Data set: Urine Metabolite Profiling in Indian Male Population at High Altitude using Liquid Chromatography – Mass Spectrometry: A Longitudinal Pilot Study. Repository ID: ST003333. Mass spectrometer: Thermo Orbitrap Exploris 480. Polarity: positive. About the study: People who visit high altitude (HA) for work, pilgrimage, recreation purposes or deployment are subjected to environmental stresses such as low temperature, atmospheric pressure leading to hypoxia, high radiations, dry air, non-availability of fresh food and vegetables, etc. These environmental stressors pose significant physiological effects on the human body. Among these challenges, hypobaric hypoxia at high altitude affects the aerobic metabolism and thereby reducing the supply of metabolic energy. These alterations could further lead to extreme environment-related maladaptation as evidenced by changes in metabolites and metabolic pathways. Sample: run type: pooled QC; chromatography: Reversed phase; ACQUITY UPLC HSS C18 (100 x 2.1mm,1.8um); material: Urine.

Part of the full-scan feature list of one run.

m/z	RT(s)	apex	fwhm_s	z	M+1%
213.1237	261	2.8e6	6	-	-
393.1698	261	2.5e6	4	-	-
223.1002	261	2.1e6	6	-	-
375.1881	261	2.0e6	4	-	-
348.1482	261	2.0e6	6	-	-
214.0536	261	2.0e6	4	-	-
346.1139	262	8.6e6	5	-	-
344.2073	263	9.3e6	5	1	24
280.1218	263	3.7e6	4	-	-
412.1575	263	3.4e6	4	-	-
136.0619	263	3.3e6	4	-	-
362.1088	263	2.9e6	5	-	-
168.1134	263	2.8e6	4	-	-
367.1506	263	2.5e6	9	1	24
531.1508	263	2.1e6	4	-	-
209.1176	263	2.0e6	4	-	-
290.1603	263	2.0e6	5	-	-
132.0446	264	1.5e7	4	1	9
326.1450	264	7.4e6	4	-	-
169.0498	264	6.8e6	5	-	-
333.0756	264	5.2e6	5	-	-
726.8343	264	4.3e6	6	2	104
369.1509	264	4.3e6	4	-	-
238.1191	264	4.0e6	5	-	-
215.1394	264	3.8e6	4	-	-
291.1079	264	3.5e6	4	-	-
201.0331	264	2.9e6	5	-	-
151.0868	264	2.2e6	4	-	-
133.0861	264	2.2e6	4	-	-
345.0821	264	2.0e6	5	-	-
301.1763	264	1.9e6	5	-	-
242.0519	265	1.7e7	6	1	8
326.0876	265	1.6e7	5	-	-
150.0552	265	1.5e7	5	-	-
229.1187	265	1.2e7	5	1	12
266.0520	265	8.6e6	5	-	-
572.2094	265	8.1e6	4	-	-
530.1845	265	7.8e6	4	1	16
238.0570	265	7.5e6	5	-	-
196.0463	265	6.5e6	5	-	-
343.1142	265	5.9e6	5	1	21
306.0445	265	5.0e6	6	-	-
327.1555	265	4.8e6	4	-	-
348.0696	265	4.8e6	4	-	-
385.2341	265	3.0e6	5	-	-
164.0377	265	2.7e6	6	-	-
368.0982	265	2.6e6	4	-	-
313.2127	265	2.1e6	6	-	-
286.1403	266	1.2e7	5	1	13
163.0505	266	6.8e6	4	-	-
329.1204	266	6.5e6	5	-	-
399.2134	266	6.4e6	5	-	-
377.2476	266	4.9e6	12	1	18
124.0395	266	3.7e6	5	-	-
307.1269	266	3.6e6	7	-	-
261.0908	266	3.6e6	6	-	-
201.1237	266	3.6e6	5	-	-
240.1234	266	2.4e6	6	-	-
157.0862	266	2.3e6	11	-	-
185.1175	266	2.1e6	6	-	-
412.1645	266	2.0e6	3	-	-
268.1184	267	5.6e6	6	1	20
280.0490	267	4.7e6	5	-	-
197.0924	267	4.4e6	7	1	9
239.1493	267	3.7e6	5	-	-
267.1343	267	3.6e6	7	-	-
113.0599	267	3.4e6	5	-	-
269.1500	267	3.2e6	6	-	-
315.1555	267	2.6e6	4	-	-
297.1449	267	2.0e6	4	-	-
474.1741	268	1.4e7	5	1	19
114.0915	268	8.0e6	5	-	-
216.1234	268	7.7e6	4	-	-
164.0379	268	6.5e6	5	-	-
165.0549	268	5.7e6	6	-	-
151.0756	268	4.8e6	4	-	-
118.0864	268	3.8e6	11	-	-
142.0865	268	3.7e6	5	-	-
1137.3780	268	3.2e6	4	-	-
200.0921	268	2.8e6	7	-	-
234.0799	268	2.3e6	5	-	-
362.1453	268	2.2e6	5	-	-
243.1232	268	2.2e6	5	-	-
341.0808	268	2.2e6	5	-	-
122.0272	268	2.2e6	6	-	-
315.1920	268	2.0e6	3	-	-
225.1125	268	2.0e6	5	-	-
302.1603	269	1.0e7	9	1	14
197.1288	269	6.3e6	5	-	-
394.1352	269	5.0e6	5	-	-
130.0501	269	4.7e6	19	-	-
311.1607	269	4.1e6	4	-	-
348.1772	269	4.1e6	4	-	-
383.2185	269	3.6e6	5	-	-
128.1072	269	2.8e6	5	-	-
376.1246	269	2.6e6	5	-	-
202.0536	269	2.5e6	4	-	-
321.1813	269	2.2e6	4	-	-
198.1128	269	2.2e6	7	-	-
281.1058	269	1.9e6	4	-	-
203.0918	270	1.5e7	4	1	11
192.1056	270	6.2e6	5	-	-
276.0541	270	4.9e6	5	-	-
244.1548	270	4.0e6	5	-	-
338.0877	270	3.4e6	7	-	-
156.1134	270	2.9e6	4	-	-
147.0767	270	2.5e6	5	-	-
129.0661	270	2.4e6	13	-	-
270.1552	270	2.1e6	6	-	-
272.0592	270	2.0e6	4	-	-
288.1810	271	1.1e7	10	1	13
253.1287	271	8.1e6	5	-	-
294.1012	271	5.9e6	5	1	10
298.1866	271	5.6e6	5	-	-
395.0950	271	4.5e6	5	-	-
275.1105	271	3.8e6	4	-	-
609.7793	271	3.2e6	5	2	52
295.1657	271	3.1e6	5	-	-
253.1162	271	2.9e6	4	-	-
132.1021	271	2.9e6	5	-	-
243.1708	271	2.8e6	4	-	-
192.0693	271	2.5e6	5	-	-
244.1183	271	2.1e6	5	-	-
326.0876	272	1.7e7	4	1	16
229.1551	272	1.6e7	7	1	17
150.0552	272	1.3e7	4	-	-
226.0714	272	1.0e7	4	-	-
132.0446	272	1.0e7	4	-	-
274.1654	272	5.6e6	6	1	17
348.0697	272	5.5e6	4	-	-
171.0651	272	4.0e6	4	-	-
316.1760	272	3.8e6	5	-	-
208.1448	272	3.5e6	4	-	-
343.1143	272	3.3e6	3	-	-
366.1303	272	2.6e6	3	-	-
290.1967	272	2.6e6	6	-	-
345.2107	272	2.3e6	5	-	-
242.1503	272	2.0e6	4	-	-
561.2775	273	9.1e6	4	-	-
318.1665	273	7.6e6	6	-	-
111.0442	273	7.0e6	3	-	-
372.0934	273	2.0e6	5	-	-
170.0603	274	1.4e7	5	-	-
144.0810	274	1.0e7	5	1	4
576.1833	274	9.0e6	4	-	-
118.0653	274	8.6e6	5	-	-
409.1879	274	4.6e6	5	-	-
414.1991	274	4.4e6	5	1	36
581.2348	274	4.3e6	5	1	29
196.0608	274	4.2e6	7	-	-
286.1653	274	3.8e6	9	-	-
226.3723	274	3.3e6	5	-	-
160.0760	274	2.8e6	5	-	-
143.0731	274	2.8e6	3	-	-
132.0810	274	2.6e6	5	-	-
234.1340	274	2.4e6	6	-	-
529.2878	274	2.2e6	5	-	-
227.0321	274	2.1e6	5	-	-
130.0653	274	2.0e6	6	-	-
326.1603	275	1.9e7	4	1	19
171.0655	275	1.6e7	4	1	8
284.1133	275	1.3e7	5	1	14
601.2725	275	1.3e7	4	1	37
265.1187	275	9.0e6	5	1	16
805.3621	275	5.3e6	4	-	-
302.1373	275	4.0e6	5	-	-
338.1353	275	3.9e6	6	-	-
153.0549	275	3.6e6	4	-	-
289.0898	275	3.1e6	4	-	-
339.0960	275	3.0e6	4	-	-
137.0599	275	2.8e6	19	-	-
474.1881	275	2.1e6	4	-	-
238.1078	275	2.0e6	7	-	-
266.1026	275	1.9e6	6	-	-
135.0443	275	1.9e6	6	-	-
560.1884	276	1.4e7	4	1	30
578.1808	276	5.7e6	4	-	-
290.1604	276	5.4e6	5	-	-
494.1603	276	4.3e6	4	-	-
171.0556	276	3.8e6	6	-	-
226.3699	276	2.1e6	5	-	-
215.1758	276	1.9e6	4	-	-
326.0382	277	1.3e7	4	1	13
180.0658	277	9.3e6	6	-	-
491.2510	277	4.7e6	5	-	-
416.1309	277	4.3e6	4	-	-
222.1605	277	3.3e6	4	-	-
173.0811	277	3.2e6	6	-	-
152.0345	277	2.8e6	5	-	-
373.1250	277	2.6e6	4	-	-
362.1388	277	2.3e6	5	-	-
434.1237	277	2.3e6	4	-	-
359.1279	277	2.2e6	4	-	-
198.0587	277	2.1e6	4	-	-
162.0552	277	2.1e6	6	-	-
269.1501	278	1.1e7	6	1	12
332.1822	278	9.2e6	5	1	16
309.1426	278	6.3e6	5	-	-
224.0922	278	6.2e6	5	-	-
208.1448	278	4.6e6	4	-	-
